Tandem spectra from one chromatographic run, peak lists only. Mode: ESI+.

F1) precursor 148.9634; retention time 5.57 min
| m/z | rel. int. |
|---|---|
| 100.005 | 999 |

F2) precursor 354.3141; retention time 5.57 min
| m/z | rel. int. |
|---|---|
| 76.998 | 105 |
| 83.082 | 82 |
| 150.097 | 64 |
| 189.014 | 67 |
| 245.226 | 64 |
| 262.252 | 69 |
| 313.297 | 259 |
| 314.297 | 118 |
| 315.295 | 67 |
| 331.302 | 999 |
| 332.305 | 169 |
| 352.241 | 90 |
| 352.361 | 69 |
| 354.318 | 277 |

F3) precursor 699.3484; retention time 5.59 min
| m/z | rel. int. |
|---|---|
| 118.092 | 60 |
| 217.099 | 60 |
| 287.162 | 68 |
| 297.266 | 68 |
| 337.106 | 999 |
| 338.110 | 301 |
| 339.119 | 118 |
| 340.134 | 66 |
| 355.285 | 76 |
| 383.222 | 102 |
| 391.215 | 68 |
| 557.205 | 63 |
| 596.039 | 84 |
| 699.350 | 87 |

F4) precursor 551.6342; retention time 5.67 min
| m/z | rel. int. |
|---|---|
| 123.038 | 35 |
| 298.346 | 58 |
| 337.111 | 54 |
| 338.114 | 94 |
| 385.724 | 47 |
| 427.730 | 42 |
| 502.167 | 40 |
| 530.794 | 58 |
| 546.522 | 40 |
| 548.610 | 91 |
| 549.300 | 47 |
| 549.573 | 49 |
| 550.071 | 45 |
| 551.636 | 999 |

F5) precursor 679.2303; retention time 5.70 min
| m/z | rel. int. |
|---|---|
| 337.106 | 529 |
| 338.106 | 75 |
| 339.112 | 23 |
| 365.136 | 999 |
| 366.137 | 196 |
| 367.143 | 32 |

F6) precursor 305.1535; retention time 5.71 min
| m/z | rel. int. |
|---|---|
| 105.028 | 23 |
| 115.065 | 26 |
| 186.945 | 27 |
| 262.962 | 34 |
| 298.908 | 28 |
| 301.886 | 21 |
| 303.096 | 27 |
| 303.123 | 18 |
| 305.158 | 999 |

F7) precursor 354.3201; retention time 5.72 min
| m/z | rel. int. |
|---|---|
| 76.999 | 204 |
| 96.013 | 123 |
| 117.067 | 86 |
| 145.104 | 175 |
| 147.079 | 128 |
| 179.109 | 81 |
| 295.283 | 118 |
| 313.289 | 518 |
| 314.295 | 99 |
| 331.305 | 999 |
| 332.306 | 217 |
| 333.310 | 131 |
| 349.330 | 99 |
| 354.321 | 947 |

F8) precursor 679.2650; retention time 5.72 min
| m/z | rel. int. |
|---|---|
| 337.105 | 448 |
| 338.111 | 172 |
| 339.112 | 20 |
| 365.057 | 23 |
| 365.136 | 999 |
| 366.141 | 239 |
| 367.142 | 69 |

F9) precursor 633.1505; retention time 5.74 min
| m/z | rel. int. |
|---|---|
| 223.067 | 61 |
| 224.065 | 51 |
| 233.172 | 34 |
| 356.072 | 42 |
| 357.066 | 87 |
| 365.137 | 37 |
| 371.102 | 60 |
| 372.102 | 27 |
| 373.059 | 30 |
| 373.098 | 115 |
| 375.106 | 32 |
| 447.120 | 27 |
| 631.378 | 31 |
| 633.150 | 999 |

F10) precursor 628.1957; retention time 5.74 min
| m/z | rel. int. |
|---|---|
| 223.063 | 742 |
| 224.066 | 170 |
| 297.081 | 234 |
| 299.061 | 354 |
| 300.060 | 166 |
| 355.067 | 699 |
| 356.069 | 259 |
| 359.025 | 152 |
| 371.103 | 999 |
| 372.102 | 259 |
| 373.097 | 320 |
| 445.118 | 204 |
| 446.118 | 148 |
| 625.044 | 148 |

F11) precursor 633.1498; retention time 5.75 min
| m/z | rel. int. |
|---|---|
| 225.060 | 27 |
| 226.044 | 21 |
| 297.076 | 23 |
| 300.059 | 22 |
| 337.104 | 19 |
| 355.077 | 27 |
| 356.068 | 46 |
| 357.070 | 56 |
| 358.067 | 22 |
| 371.100 | 33 |
| 372.102 | 38 |
| 373.100 | 79 |
| 447.118 | 21 |
| 633.150 | 999 |

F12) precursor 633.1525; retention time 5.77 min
| m/z | rel. int. |
|---|---|
| 224.061 | 57 |
| 225.048 | 67 |
| 225.063 | 71 |
| 319.149 | 79 |
| 321.246 | 66 |
| 337.108 | 82 |
| 355.069 | 69 |
| 365.129 | 72 |
| 371.103 | 112 |
| 372.100 | 67 |
| 373.097 | 105 |
| 447.116 | 72 |
| 448.114 | 71 |
| 633.151 | 999 |

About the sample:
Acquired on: maXis
Sample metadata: run type: blank
Dataset: DrugMetabolism
MassIVE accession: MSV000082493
